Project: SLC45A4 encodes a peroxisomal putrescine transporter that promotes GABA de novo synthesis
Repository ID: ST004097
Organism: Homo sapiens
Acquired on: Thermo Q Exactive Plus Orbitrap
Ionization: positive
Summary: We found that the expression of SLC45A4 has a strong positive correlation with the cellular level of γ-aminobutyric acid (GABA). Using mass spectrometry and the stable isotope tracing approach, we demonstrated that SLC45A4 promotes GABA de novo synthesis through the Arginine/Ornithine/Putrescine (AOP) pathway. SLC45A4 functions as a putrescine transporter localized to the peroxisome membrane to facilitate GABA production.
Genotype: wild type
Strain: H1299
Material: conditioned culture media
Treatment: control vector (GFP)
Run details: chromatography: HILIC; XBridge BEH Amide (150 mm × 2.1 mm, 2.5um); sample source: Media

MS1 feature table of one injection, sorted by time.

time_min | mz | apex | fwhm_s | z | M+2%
1.91 | 406.280 | 2.9e5 | 15 | 1 | -
1.91 | 287.100 | 1.3e5 | 16 | - | -
1.91 | 368.425 | 1.3e5 | 10 | - | -
1.91 | 363.228 | 7.9e4 | 22 | - | -
1.91 | 199.073 | 6.8e4 | 15 | - | -
1.91 | 284.295 | 4.7e4 | 10 | - | -
1.92 | 226.056 | 5.4e4 | 14 | - | -
1.92 | 259.105 | 1.1e5 | 20 | - | -
1.93 | 228.196 | 6.2e4 | 20 | - | -
1.93 | 365.136 | 1.9e5 | 95 | - | -
1.93 | 281.171 | 1.5e5 | 18 | - | -
1.93 | 289.293 | 8.0e4 | 16 | - | -
1.93 | 210.041 | 7.0e4 | 12 | - | -
1.93 | 239.089 | 6.5e4 | 26 | - | -
1.93 | 237.170 | 6.0e4 | 12 | - | -
1.93 | 326.217 | 5.7e4 | 13 | - | -
1.93 | 312.363 | 5.1e4 | 5 | - | -
1.94 | 131.118 | 1.2e5 | 16 | - | -
1.94 | 238.165 | 6.1e4 | 14 | - | -
1.94 | 306.264 | 5.6e4 | 16 | - | -
1.94 | 205.144 | 4.7e4 | 27 | - | -
1.94 | 117.139 | 4.5e4 | 5 | - | -
1.94 | 237.144 | 1.1e5 | 14 | - | -
1.94 | 243.064 | 9.3e4 | 9 | - | -
1.94 | 204.102 | 6.6e4 | 15 | - | -
1.94 | 140.046 | 6.2e4 | 10 | - | -
1.94 | 316.321 | 6.1e4 | 17 | - | -
1.94 | 222.149 | 5.3e4 | 6 | - | -
1.94 | 115.076 | 5.0e4 | 20 | - | -
1.94 | 244.227 | 4.6e4 | 7 | - | -
1.94 | 182.139 | 4.6e4 | 6 | - | -
1.95 | 296.101 | 1.5e5 | 16 | - | -
1.95 | 270.279 | 6.6e4 | 25 | - | -
1.95 | 192.138 | 6.3e4 | 20 | - | -
1.95 | 161.046 | 6.2e4 | 11 | - | -
1.96 | 194.154 | 1.1e5 | 20 | - | -
1.96 | 99.092 | 6.3e4 | 16 | - | -
1.96 | 268.176 | 4.6e4 | 13 | - | -
1.96 | 259.154 | 1.9e5 | 32 | - | -
1.96 | 103.087 | 1.5e5 | 8 | - | -
1.96 | 246.243 | 1.3e5 | 5 | - | -
1.96 | 72.082 | 8.7e4 | 18 | - | -
1.96 | 369.224 | 8.6e4 | 13 | - | -
1.96 | 279.074 | 8.3e4 | 14 | - | -
1.96 | 220.118 | 6.5e4 | 11 | - | -
1.96 | 252.181 | 5.7e4 | 15 | - | -
1.96 | 127.062 | 5.0e4 | 7 | - | -
1.96 | 386.074 | 4.4e4 | 7 | - | -
1.97 | 160.062 | 2.8e5 | 6 | - | -
1.97 | 304.285 | 1.8e5 | 7 | - | -
1.97 | 214.253 | 1.8e5 | 5 | - | -
1.97 | 284.331 | 1.7e5 | 8 | - | -
1.97 | 192.123 | 1.3e5 | 5 | - | -
1.97 | 325.197 | 1.3e5 | 14 | - | -
1.97 | 206.067 | 1.2e5 | 19 | - | -
1.97 | 322.186 | 9.8e4 | 9 | - | -
1.97 | 166.098 | 9.6e4 | 11 | - | -
1.97 | 242.284 | 9.0e4 | 12 | - | -
1.97 | 203.092 | 8.6e4 | 17 | - | -
1.97 | 238.180 | 8.0e4 | 24 | - | -
1.97 | 264.144 | 8.0e4 | 17 | - | -
1.97 | 198.186 | 7.9e4 | 15 | - | -
1.97 | 179.128 | 7.7e4 | 7 | - | -
1.97 | 175.108 | 7.6e4 | 4 | - | -
1.97 | 394.353 | 7.3e4 | 45 | - | -
1.97 | 302.090 | 6.9e4 | 4 | - | -
1.97 | 282.191 | 6.9e4 | 22 | - | -
1.97 | 129.019 | 6.5e4 | 20 | - | -
1.97 | 413.250 | 6.3e4 | 9 | - | -
1.97 | 241.095 | 5.9e4 | 14 | - | -
1.97 | 195.186 | 5.5e4 | 19 | - | -
1.97 | 95.025 | 4.9e4 | 14 | - | -
1.97 | 325.212 | 4.7e4 | 8 | - | -
1.97 | 237.196 | 1.7e5 | 15 | - | -
1.97 | 230.140 | 1.6e5 | 5 | - | -
1.97 | 309.227 | 1.2e5 | 27 | - | -
1.97 | 170.118 | 1.2e5 | 17 | - | -
1.97 | 207.159 | 1.0e5 | 15 | - | -
1.97 | 327.142 | 9.8e4 | 4 | - | -
1.97 | 110.060 | 8.1e4 | 24 | - | -
1.97 | 200.968 | 6.9e4 | 4 | - | -
1.97 | 403.101 | 6.6e4 | 14 | - | -
1.97 | 172.097 | 6.4e4 | 5 | - | -
1.97 | 130.061 | 6.1e4 | 4 | - | -
1.97 | 241.116 | 6.1e4 | 6 | - | -
1.97 | 300.290 | 6.0e4 | 3 | - | -
1.97 | 86.061 | 5.6e4 | 9 | - | -
1.97 | 266.175 | 5.6e4 | 15 | - | -
1.97 | 237.160 | 5.6e4 | 9 | - | -
1.98 | 204.052 | 2.8e5 | 8 | - | -
1.98 | 207.018 | 2.1e5 | 5 | - | -
1.98 | 148.097 | 2.0e5 | 5 | - | -
1.98 | 290.269 | 1.9e5 | 4 | - | -
1.98 | 194.998 | 1.5e5 | 5 | - | -
1.98 | 760.585 | 1.4e5 | 6 | 1 | -
1.98 | 226.034 | 1.4e5 | 5 | - | -
1.98 | 214.984 | 1.2e5 | 4 | - | -
1.98 | 355.233 | 1.2e5 | 4 | - | -
1.98 | 209.013 | 9.0e4 | 4 | - | -
1.98 | 788.617 | 7.9e4 | 5 | - | -
